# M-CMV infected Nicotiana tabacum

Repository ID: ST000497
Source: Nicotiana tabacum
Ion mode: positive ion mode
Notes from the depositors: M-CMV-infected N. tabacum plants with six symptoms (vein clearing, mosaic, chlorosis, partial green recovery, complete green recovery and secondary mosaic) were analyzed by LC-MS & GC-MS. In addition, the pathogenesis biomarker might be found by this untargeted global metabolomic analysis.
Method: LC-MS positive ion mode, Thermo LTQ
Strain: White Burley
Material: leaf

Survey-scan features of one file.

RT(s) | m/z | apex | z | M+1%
363 | 870.5 | 1.3e4 | - | -
363 | 897.9 | 1.0e4 | - | -
363 | 968.6 | 9.3e3 | - | -
363 | 876.0 | 8.9e3 | - | -
363 | 714.4 | 2.2e4 | - | -
363 | 152.1 | 2.1e4 | - | -
363 | 638.5 | 1.8e4 | - | -
363 | 184.3 | 1.5e4 | - | -
363 | 719.9 | 1.1e4 | - | -
363 | 972.7 | 8.8e3 | - | -
364 | 702.6 | 4.4e4 | 1 | 46
364 | 794.0 | 2.2e4 | - | -
364 | 869.1 | 2.2e4 | - | -
364 | 746.2 | 2.2e4 | - | -
364 | 714.7 | 1.8e4 | - | -
364 | 893.6 | 1.8e4 | 1 | 60
364 | 648.6 | 1.3e4 | - | -
364 | 989.9 | 1.3e4 | 1 | 59
364 | 353.4 | 1.3e4 | - | -
364 | 766.7 | 1.3e4 | - | -
364 | 649.6 | 1.2e4 | - | -
364 | 786.6 | 1.2e4 | - | -
364 | 946.9 | 1.1e4 | - | -
364 | 976.7 | 1.1e4 | - | -
364 | 950.7 | 1.0e4 | - | -
364 | 773.9 | 1.0e4 | - | -
364 | 289.2 | 9.9e3 | - | -
364 | 860.7 | 9.8e3 | - | -
364 | 991.8 | 8.9e3 | - | -
364 | 878.0 | 3.0e4 | 1 | 61
364 | 879.8 | 2.4e4 | - | -
364 | 997.2 | 1.9e4 | - | -
364 | 903.1 | 1.8e4 | - | -
364 | 207.2 | 1.2e4 | - | -
364 | 975.8 | 1.1e4 | - | -
364 | 760.7 | 1.0e4 | - | -
364 | 884.2 | 9.8e3 | - | -
364 | 995.1 | 9.7e3 | - | -
364 | 445.4 | 9.5e3 | - | -
364 | 601.6 | 8.9e3 | - | -
